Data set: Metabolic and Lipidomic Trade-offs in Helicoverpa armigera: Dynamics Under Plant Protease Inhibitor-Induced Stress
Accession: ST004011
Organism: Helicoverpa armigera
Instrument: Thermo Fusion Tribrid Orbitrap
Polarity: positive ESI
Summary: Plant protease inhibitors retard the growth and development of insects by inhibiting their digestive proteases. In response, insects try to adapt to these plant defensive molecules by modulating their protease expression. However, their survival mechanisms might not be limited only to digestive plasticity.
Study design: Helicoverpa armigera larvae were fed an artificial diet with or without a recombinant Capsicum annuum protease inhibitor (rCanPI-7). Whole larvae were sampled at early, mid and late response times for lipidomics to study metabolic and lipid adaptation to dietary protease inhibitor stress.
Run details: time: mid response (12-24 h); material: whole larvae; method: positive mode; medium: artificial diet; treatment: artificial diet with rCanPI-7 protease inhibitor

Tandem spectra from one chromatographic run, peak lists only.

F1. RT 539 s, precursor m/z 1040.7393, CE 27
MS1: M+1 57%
• (99.0436) 2
• (111.0436) 2
• (133.0853) 1
• (155.0694) 2
• (199.1679) 10
• (227.1990) 96
• (255.2301) 100
• (283.2610) 9
• (406.7319) 1
• (406.7681) 1

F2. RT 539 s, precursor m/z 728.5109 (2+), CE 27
• (81.0694) 3
• (87.0435) 6
• (89.0593) 20
• (95.0849) 5
• (97.1006) 3
• (109.1004) 6
• (131.0694) 3
• (133.0852) 29
• (137.0586) 4
• (155.0692) 3
• (173.4945) 6
• (173.5039) 16
• (177.1107) 8
• (184.0721) 8
• (185.0755) 3
• (199.0952) 3
• (199.1681) 5
• (227.1991) 99
• (228.2024) 6
• (243.1210) 4
• (255.2301) 51
• (256.2338) 3
• (283.2612) 100
• (284.2650) 6
• (287.1469) 6
• (311.2928) 7
• (331.1730) 5
• (728.5201) 15

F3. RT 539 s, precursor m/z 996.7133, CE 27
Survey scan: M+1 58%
• (89.0591) 1
• (99.0435) 2
• (111.0432) 2
• (155.0692) 2
• (199.1678) 2
• (227.1990) 99
• (255.2301) 100
• (271.2247) 1
• (283.2620) 1

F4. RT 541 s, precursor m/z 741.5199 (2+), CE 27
• (87.0434) 2
• (89.0593) 11
• (95.0487) 2
• (95.0851) 3
• (109.1005) 4
• (111.0434) 3
• (133.0852) 13
• (155.0691) 4
• (171.1369) 27
• (173.4976) 13
• (177.1107) 4
• (199.0954) 2
• (199.1680) 6
• (227.1991) 100
• (228.2026) 6
• (243.1213) 3
• (255.2300) 4
• (287.1469) 4
• (306.2770) 31
• (307.2804) 34
• (309.2769) 35
• (310.2808) 3
• (336.2611) 3
• (337.2712) 13
• (338.2749) 15
• (406.2754) 2
• (600.5033) 20
• (673.4991) 9

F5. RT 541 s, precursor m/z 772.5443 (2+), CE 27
• (85.8371) 1
• (89.0592) 2
• (133.0853) 3
• (173.5020) 6
• (184.0722) 100
• (199.1682) 1
• (227.1991) 6
• (255.2301) 5
• (283.2610) 7
• (772.5441) 30

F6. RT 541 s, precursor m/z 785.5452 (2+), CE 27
• (89.0592) 5
• (95.0849) 2
• (105.0692) 3
• (131.0848) 2
• (133.0851) 6
• (171.1370) 20
• (173.4948) 4
• (173.5039) 9
• (177.1106) 2
• (184.0722) 100
• (185.0759) 15
• (186.0770) 2
• (199.1680) 4
• (227.1992) 49
• (228.2024) 2
• (243.1213) 2
• (255.2304) 4
• (267.2081) 2
• (309.2770) 10
• (310.4309) 2
• (359.2563) 3
• (360.2601) 4
• (406.8666) 2
• (406.9041) 2
• (638.8250) 2
• (642.0777) 2
• (644.4720) 18
• (1213.7346) 2

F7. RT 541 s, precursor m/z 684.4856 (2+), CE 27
• (89.0593) 22
• (95.0488) 4
• (95.0851) 7
• (109.1007) 5
• (111.0435) 5
• (129.0652) 5
• (133.0853) 21
• (147.0758) 4
• (155.0693) 5
• (173.4966) 6
• (173.5056) 4
• (177.1110) 6
• (184.0723) 16
• (199.0952) 7
• (227.1991) 99
• (228.2023) 6
• (243.1211) 7
• (255.2302) 74
• (283.2613) 100
• (284.2651) 8
• (287.1472) 7
• (331.1724) 6
• (339.2877) 8
• (409.3029) 4
• (410.3067) 6
• (615.4951) 4
• (666.5442) 5
• (684.4890) 36

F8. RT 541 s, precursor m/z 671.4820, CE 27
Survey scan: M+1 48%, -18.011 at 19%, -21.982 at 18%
• (98.8917) 1
• (111.0479) 1
• (119.0846) 2
• (184.0722) 8
• (187.2224) 1
• (255.2296) 1
• (283.2609) 1
• (333.2008) 4
• (335.2169) 13
• (337.2718) 2
• (338.2748) 1
• (339.2864) 3
• (340.2906) 4
• (356.2859) 1
• (357.1979) 2
• (389.2274) 2
• (391.2426) 7
• (429.2667) 1
• (550.3331) 1
• (559.5058) 1
• (613.4393) 1
• (618.5126) 3
• (671.4819) 100

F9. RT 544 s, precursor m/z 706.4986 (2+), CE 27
• (83.0851) 4
• (87.0434) 8
• (89.0593) 22
• (95.0850) 6
• (109.1006) 5
• (111.0434) 5
• (129.0650) 6
• (130.0488) 4
• (133.0852) 27
• (147.0753) 6
• (155.0694) 6
• (173.4999) 14
• (177.1109) 9
• (184.0722) 4
• (199.0951) 5
• (199.1680) 6
• (227.1991) 98
• (228.2027) 5
• (243.1208) 9
• (255.2302) 54
• (277.2147) 4
• (283.2613) 100
• (284.2647) 8
• (287.1470) 4
• (311.2935) 4
• (331.1732) 5
• (407.4780) 4
• (638.4410) 3

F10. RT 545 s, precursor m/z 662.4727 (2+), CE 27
• (81.0694) 4
• (87.0436) 4
• (89.0593) 20
• (95.0487) 5
• (95.0852) 4
• (109.1007) 8
• (111.0433) 5
• (129.0652) 12
• (130.0491) 13
• (131.0525) 4
• (133.0852) 23
• (147.0755) 13
• (155.0693) 6
• (173.4981) 21
• (173.5072) 5
• (177.1108) 6
• (184.0721) 6
• (199.0955) 6
• (227.1991) 97
• (228.2024) 5
• (243.1208) 8
• (255.2303) 87
• (256.2337) 5
• (283.2612) 100
• (284.2648) 8
• (287.1479) 6
• (331.1724) 4
• (406.2124) 5

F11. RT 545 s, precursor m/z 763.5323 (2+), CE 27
• (89.0591) 12
• (95.6132) 2
• (105.5148) 3
• (119.6077) 3
• (133.0852) 13
• (155.0629) 3
• (170.6185) 3
• (171.1369) 32
• (173.4983) 26
• (177.1110) 3
• (181.8248) 3
• (184.0721) 13
• (199.1678) 7
• (215.1624) 3
• (227.1991) 100
• (228.2029) 5
• (255.2298) 6
• (287.1471) 5
• (309.2766) 26
• (406.2898) 3
• (406.3555) 4
• (458.2337) 5
• (622.5436) 3
• (730.9384) 3
• (763.5242) 17
• (1316.4548) 3

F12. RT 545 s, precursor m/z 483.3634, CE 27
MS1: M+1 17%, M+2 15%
• (89.0591) 6
• (103.8833) 2
• (115.0623) 1
• (121.8641) 1
• (133.0851) 5
• (147.0795) 3
• (147.1160) 3
• (148.1193) 2
• (149.0950) 4
• (165.0897) 5
• (166.0935) 2
• (207.1002) 100
• (208.1035) 66
• (209.1144) 1
• (213.1595) 2
• (217.0450) 1
• (254.3094) 2
• (283.1730) 3
• (284.1776) 3
• (330.3264) 1
• (358.0845) 2
• (424.2885) 2

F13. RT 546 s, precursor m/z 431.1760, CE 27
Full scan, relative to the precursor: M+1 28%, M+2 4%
• (90.9762) 1
• (158.9631) 2
• (226.9502) 1
• (431.1759) 100

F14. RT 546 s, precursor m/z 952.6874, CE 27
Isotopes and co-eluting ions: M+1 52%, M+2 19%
• (99.0436) 1
• (111.0433) 2
• (155.0691) 1
• (199.1682) 2
• (227.1991) 96
• (255.2301) 100
• (283.2615) 2

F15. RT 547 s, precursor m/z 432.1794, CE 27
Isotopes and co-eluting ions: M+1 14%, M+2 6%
• (89.0590) 1
• (133.0851) 1
• (165.0897) 1
• (432.1790) 100

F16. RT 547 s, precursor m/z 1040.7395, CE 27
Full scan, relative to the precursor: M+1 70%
• (95.0421) 2
• (171.1370) 11
• (181.8625) 3
• (199.1681) 12
• (227.1991) 92
• (236.9431) 4
• (255.2301) 100
• (283.2620) 10
• (311.2924) 14
• (329.2421) 3
• (406.4595) 3
• (406.4939) 4

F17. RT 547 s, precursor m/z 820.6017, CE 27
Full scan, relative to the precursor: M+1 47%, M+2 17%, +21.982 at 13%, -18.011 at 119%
• (86.0960) 4
• (104.1063) 1
• (124.9990) 2
• (133.0850) 2
• (148.8301) 1
• (148.8381) 2
• (148.8480) 2
• (184.0722) 100
• (637.4768) 17
• (752.5208) 2
• (761.4680) 6
• (820.6061) 5

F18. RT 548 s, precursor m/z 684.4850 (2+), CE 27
• (81.0695) 6
• (89.0594) 18
• (95.0484) 4
• (95.0850) 8
• (111.0434) 4
• (130.0490) 4
• (133.0851) 27
• (173.5020) 18
• (177.1110) 10
• (184.0721) 34
• (199.0951) 4
• (199.1683) 7
• (227.1990) 100
• (228.2028) 5
• (243.1207) 7
• (255.2301) 62
• (256.2332) 4
• (283.2612) 99
• (284.2646) 5
• (287.1471) 6
• (311.2920) 6
• (331.1731) 7
• (339.2871) 8
• (409.3032) 5
• (410.3056) 5
• (543.4365) 7
• (616.4216) 32
• (684.4886) 31

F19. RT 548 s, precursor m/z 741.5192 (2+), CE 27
• (89.0593) 13
• (95.0485) 5
• (95.0848) 4
• (109.1006) 5
• (133.0854) 13
• (133.9604) 3
• (171.1369) 32
• (173.4982) 23
• (184.0720) 8
• (199.1678) 8
• (227.1991) 100
• (228.2025) 8
• (255.2301) 6
• (283.2619) 4
• (287.1469) 7
• (305.2656) 4
• (306.2767) 24
• (307.2805) 23
• (309.2768) 28
• (310.2805) 4
• (337.2725) 10
• (338.2755) 8
• (380.3469) 3
• (406.1919) 4
• (600.5032) 20
• (615.4186) 18
• (673.4960) 10
• (741.5259) 4

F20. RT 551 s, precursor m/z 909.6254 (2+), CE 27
• (89.0591) 7
• (95.6386) 2
• (111.1474) 2
• (115.2740) 2
• (128.4248) 2
• (133.0853) 6
• (165.8367) 2
• (171.1369) 17
• (173.5025) 13
• (180.1324) 2
• (180.9794) 2
• (199.1680) 14
• (199.5900) 2
• (224.9939) 2
• (227.1990) 100
• (228.2025) 27
• (255.2301) 71
• (256.2335) 31
• (256.9589) 2
• (258.1427) 2
• (276.9292) 2
• (361.8108) 2
• (403.4865) 2
• (436.8440) 2
• (502.4797) 2
• (1065.1167) 2
• (1362.1183) 2
• (1390.4775) 2

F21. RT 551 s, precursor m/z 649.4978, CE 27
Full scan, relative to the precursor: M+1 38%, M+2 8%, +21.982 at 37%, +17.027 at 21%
• (83.0600) 1
• (84.0438) 1
• (101.0702) 1
• (129.0651) 5
• (130.0491) 6
• (147.0755) 4
• (184.0721) 10
• (261.2194) 1
• (293.2093) 1
• (313.2714) 2
• (337.2326) 20
• (367.2565) 1
• (393.2586) 7
• (649.4970) 100

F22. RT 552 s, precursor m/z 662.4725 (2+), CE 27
• (83.0851) 4
• (89.0593) 21
• (95.0849) 10
• (109.1004) 4
• (111.0434) 6
• (129.0651) 16
• (130.0490) 16
• (131.0525) 5
• (133.0851) 26
• (137.0591) 6
• (147.0755) 11
• (155.0699) 5
• (173.4955) 10
• (173.5052) 11
• (177.1110) 8
• (184.0721) 14
• (199.0952) 5
• (199.1678) 5
• (227.1991) 96
• (228.2023) 9
• (243.1209) 8
• (255.2303) 57
• (283.2611) 100
• (284.2656) 4
• (287.1472) 8
• (311.2927) 8
• (407.6138) 5
• (521.4432) 4

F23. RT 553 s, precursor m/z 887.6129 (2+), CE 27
• (85.0757) 2
• (87.0433) 3
• (89.0594) 12
• (92.9440) 2
• (104.0708) 2
• (107.9445) 2
• (119.6317) 2
• (127.7550) 2
• (128.1656) 2
• (133.0850) 13
• (171.1369) 26
• (173.4960) 5
• (173.5049) 5
• (176.2605) 2
• (177.1107) 3
• (199.1678) 32
• (203.8091) 2
• (226.9498) 4
• (227.1991) 100
• (228.2023) 5
• (233.2488) 2
• (243.1202) 3
• (255.2301) 37
• (528.7552) 2
• (693.4756) 3
• (751.5192) 8
• (779.7026) 3
• (1366.9384) 3

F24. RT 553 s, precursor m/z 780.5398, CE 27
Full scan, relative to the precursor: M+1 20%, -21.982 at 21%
• (86.0960) 4
• (124.9991) 2
• (184.0721) 100
• (185.0756) 22
• (186.0765) 7
• (639.4918) 4
• (780.5399) 1

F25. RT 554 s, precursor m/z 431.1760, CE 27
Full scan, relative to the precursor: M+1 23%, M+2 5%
• (90.9762) 2
• (158.9631) 3
• (165.0899) 1
• (226.9499) 2
• (431.1759) 100

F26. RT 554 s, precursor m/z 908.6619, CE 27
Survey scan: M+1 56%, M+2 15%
• (89.0592) 1
• (99.0435) 1
• (111.0436) 1
• (199.1680) 2
• (227.1991) 100
• (255.2302) 93
• (283.2611) 2

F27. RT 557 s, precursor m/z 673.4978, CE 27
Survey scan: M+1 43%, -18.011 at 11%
• (184.0721) 14
• (335.2169) 13
• (337.2327) 5
• (339.2874) 1
• (391.2428) 4
• (393.2581) 3
• (533.3768) 1
• (573.4074) 1
• (673.4967) 100

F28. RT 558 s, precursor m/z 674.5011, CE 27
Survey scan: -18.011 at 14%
• (184.0722) 13
• (185.0751) 2
• (335.2173) 7
• (336.2202) 6
• (337.2324) 3
• (338.2360) 2
• (374.4392) 1
• (391.2422) 2
• (392.2452) 2
• (393.2599) 1
• (394.2622) 1
• (534.3810) 1
• (574.4155) 1
• (674.5005) 100

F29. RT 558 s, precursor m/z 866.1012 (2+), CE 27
• (81.0693) 1
• (87.0434) 3
• (89.0593) 7
• (95.0847) 3
• (109.1006) 1
• (133.0852) 9
• (148.8333) 1
• (148.8418) 3
• (148.8498) 2
• (148.8585) 1
• (155.0691) 2
• (171.1370) 28
• (172.1403) 3
• (173.5000) 4
• (177.1109) 3
• (199.1681) 26
• (200.1717) 1
• (227.1991) 100
• (228.2024) 16
• (243.1221) 2
• (255.2302) 55
• (256.2336) 15
• (271.2246) 1
• (287.1480) 2
• (309.2764) 4
• (375.1996) 2
• (589.7943) 1
• (1543.8538) 1

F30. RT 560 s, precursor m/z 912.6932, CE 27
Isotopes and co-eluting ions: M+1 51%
• (111.1088) 1
• (159.0010) 2
• (196.2352) 2
• (199.1681) 9
• (227.1991) 91
• (228.2017) 2
• (255.2302) 100
• (271.2249) 2
• (283.2618) 5
• (408.1042) 2
• (412.8528) 2
• (473.1234) 2
• (505.5306) 2
• (527.2174) 2
• (640.3110) 2
• (640.4617) 2
• (796.4101) 2

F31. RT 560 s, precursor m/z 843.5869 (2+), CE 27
• (87.0434) 2
• (89.0593) 9
• (89.0617) 2
• (95.0850) 3
• (133.0853) 10
• (155.0690) 2
• (163.1105) 5
• (171.1368) 26
• (172.1406) 2
• (173.4943) 4
• (173.5038) 9
• (177.1108) 5
• (184.0722) 5
• (199.1680) 41
• (200.1714) 3
• (227.1990) 100
• (228.2022) 6
• (255.2300) 37
• (256.2333) 3
• (287.1469) 3
• (309.2759) 2
• (407.1702) 2
• (407.2008) 2
• (470.6571) 2
• (639.4516) 11
• (707.4892) 12
• (843.5938) 2
• (1481.3734) 2

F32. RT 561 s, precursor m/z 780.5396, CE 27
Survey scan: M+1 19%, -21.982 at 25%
• (86.0960) 4
• (124.9991) 2
• (184.0721) 100
• (185.0756) 20
• (186.0764) 8
• (639.4914) 5
• (780.5421) 1

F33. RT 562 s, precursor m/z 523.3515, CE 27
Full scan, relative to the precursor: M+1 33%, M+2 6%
• (81.0692) 35
• (95.0849) 51
• (99.0798) 29
• (121.1000) 26
• (139.1520) 30
• (148.8296) 37
• (148.8378) 54
• (148.8461) 82
• (148.8540) 37
• (151.1109) 41
• (161.1311) 40
• (163.1469) 29
• (179.1420) 34
• (184.0721) 100
• (205.1570) 32
• (450.2278) 28

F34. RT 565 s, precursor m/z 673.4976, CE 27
• (86.0961) 2
• (124.9991) 1
• (184.0722) 100
• (335.2172) 3
• (673.4972) 19

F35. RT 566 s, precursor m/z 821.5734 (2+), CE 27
• (82.5863) 2
• (87.0436) 3
• (89.0594) 11
• (95.0850) 3
• (109.1007) 3
• (111.0436) 2
• (133.0853) 15
• (171.1368) 28
• (173.5005) 13
• (177.1110) 4
• (184.0721) 14
• (199.1680) 32
• (227.1991) 100
• (228.2025) 7
• (255.2303) 42
• (256.2333) 4
• (309.2763) 5
• (406.9121) 2
• (406.9485) 3
• (407.0103) 2
• (561.4801) 2
• (636.4332) 4
• (637.4871) 2
• (638.4797) 5
• (695.5049) 3
• (753.5326) 4
• (762.4655) 4
• (1089.2836) 2

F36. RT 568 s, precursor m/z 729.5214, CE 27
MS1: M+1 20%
• (86.0961) 3
• (124.9992) 2
• (184.0722) 100
• (185.0757) 14
• (414.2986) 1
• (729.5287) 6

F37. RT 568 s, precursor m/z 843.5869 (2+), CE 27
• (89.0593) 15
• (133.0855) 17
• (163.1106) 7
• (171.1370) 47
• (172.2187) 3
• (173.5033) 14
• (184.0721) 9
• (199.1680) 36
• (227.1991) 100
• (228.2028) 7
• (255.2304) 74
• (256.2336) 5
• (283.2614) 6
• (287.1465) 5
• (309.2768) 17
• (375.2005) 4
• (400.2845) 4
• (407.9574) 3
• (408.0251) 4
• (599.4986) 36
• (603.1381) 3
• (639.4546) 13
• (678.4650) 4
• (707.4900) 16
• (813.4865) 6
• (843.5924) 11
• (1394.7881) 3
• (1624.5817) 4

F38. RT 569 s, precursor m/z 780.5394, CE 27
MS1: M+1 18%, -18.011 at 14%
• (86.0960) 4
• (124.9990) 2
• (184.0722) 100
• (185.0757) 17
• (186.0764) 6
• (207.9967) 1
• (597.4824) 2
• (639.4915) 4
• (780.5429) 2

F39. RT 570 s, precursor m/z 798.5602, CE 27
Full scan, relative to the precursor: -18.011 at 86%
• (86.0960) 4
• (104.1063) 1
• (124.9990) 2
• (184.0721) 100
• (615.4867) 3
• (730.4369) 4
• (798.5596) 3

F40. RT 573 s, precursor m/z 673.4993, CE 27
• (86.0960) 2
• (124.9991) 1
• (184.0722) 100
• (335.2172) 2
• (673.4972) 14

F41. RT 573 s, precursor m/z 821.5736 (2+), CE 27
• (89.0592) 12
• (95.0849) 4
• (129.0604) 3
• (133.0850) 15
• (171.1369) 43
• (173.4993) 27
• (177.1109) 4
• (184.0722) 21
• (192.0021) 5
• (199.1681) 23
• (227.1990) 100
• (228.2018) 15
• (255.2301) 78
• (256.2332) 16
• (283.2617) 7
• (309.2764) 15
• (331.1728) 4
• (344.2442) 4
• (406.3265) 4
• (406.3569) 4
• (561.4829) 5
• (622.4828) 4
• (636.4352) 6
• (638.4824) 9
• (695.5069) 7
• (753.5323) 7
• (762.4736) 7
• (1144.5955) 3

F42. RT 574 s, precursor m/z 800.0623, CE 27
• (86.0960) 2
• (89.0593) 1
• (104.1064) 1
• (124.9992) 1
• (171.1370) 3
• (184.0722) 100
• (185.0756) 1
• (199.1680) 2
• (227.1991) 7
• (255.2302) 4
• (309.2770) 1
• (617.4516) 2

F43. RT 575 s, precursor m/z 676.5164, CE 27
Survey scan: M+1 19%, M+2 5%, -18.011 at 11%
• (179.1417) 2
• (184.0721) 10
• (185.0759) 3
• (186.0765) 2
• (227.1991) 1
• (277.2142) 2
• (337.2328) 7
• (337.2696) 3
• (338.2363) 5
• (340.2910) 1
• (351.2508) 1
• (393.2580) 3
• (394.2625) 2
• (613.4777) 3
• (676.5161) 100

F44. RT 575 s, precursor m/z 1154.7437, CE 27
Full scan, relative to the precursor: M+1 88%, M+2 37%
• (163.1106) 4
• (165.0536) 14
• (219.0998) 7
• (219.1728) 25
• (221.1158) 39
• (259.1675) 5
• (415.1721) 44
• (431.1673) 5
• (471.2354) 17
• (527.2968) 20
• (563.2233) 40
• (579.2190) 100
• (581.2341) 9
• (619.2861) 23
• (635.2810) 56
• (675.3471) 24
• (691.3432) 48
• (727.2706) 22
• (731.4123) 15
• (745.2809) 46
• (747.4056) 35
• (783.3335) 8
• (801.3419) 6
• (803.4675) 18
• (839.3961) 8
• (859.5305) 16
• (895.4560) 8
• (951.5183) 9

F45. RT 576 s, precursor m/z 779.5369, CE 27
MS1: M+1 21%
• (86.0961) 4
• (124.9991) 2
• (184.0723) 100
• (185.0758) 11
• (779.5385) 1

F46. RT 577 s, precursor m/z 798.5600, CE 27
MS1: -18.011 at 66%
• (86.0961) 4
• (104.1063) 1
• (124.9990) 2
• (184.0722) 100
• (599.4987) 4
• (615.4886) 2
• (730.4354) 4
• (798.5588) 3

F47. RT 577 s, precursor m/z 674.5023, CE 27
• (86.0961) 3
• (124.9992) 1
• (184.0722) 100
• (185.0757) 16
• (335.2173) 1
• (674.5005) 16

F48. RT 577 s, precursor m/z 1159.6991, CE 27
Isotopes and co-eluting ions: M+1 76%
• (120.9650) 6
• (148.8216) 9
• (148.8296) 9
• (148.8376) 13
• (148.8457) 17
• (148.8535) 10
• (148.8614) 11
• (148.8689) 8
• (160.0264) 6
• (187.1758) 7
• (335.1494) 6
• (435.2163) 7
• (506.3639) 6
• (663.1382) 7
• (671.2614) 6
• (1159.6934) 100

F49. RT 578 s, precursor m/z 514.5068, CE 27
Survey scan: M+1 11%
• (255.2302) 1
• (256.2346) 2
• (256.2619) 9
• (257.2366) 1
• (257.2653) 15
• (258.2684) 8
• (275.2757) 1
• (283.2614) 5
• (284.2648) 12
• (284.2907) 1
• (285.2678) 8
• (285.2953) 2
• (286.2996) 2
• (514.5071) 100

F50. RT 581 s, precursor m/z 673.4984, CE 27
• (86.0960) 2
• (124.9991) 1
• (184.0722) 100
• (335.2173) 2
• (673.4978) 13

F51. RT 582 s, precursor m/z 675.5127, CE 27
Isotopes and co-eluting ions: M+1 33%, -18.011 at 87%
• (75.0560) 3
• (75.0587) 1
• (86.0959) 1
• (124.9992) 1
• (130.0489) 1
• (184.0721) 25
• (185.0757) 6
• (186.0764) 3
• (335.2177) 1
• (337.2327) 14
• (339.2491) 1
• (339.2879) 1
• (393.2585) 6
• (675.5124) 100
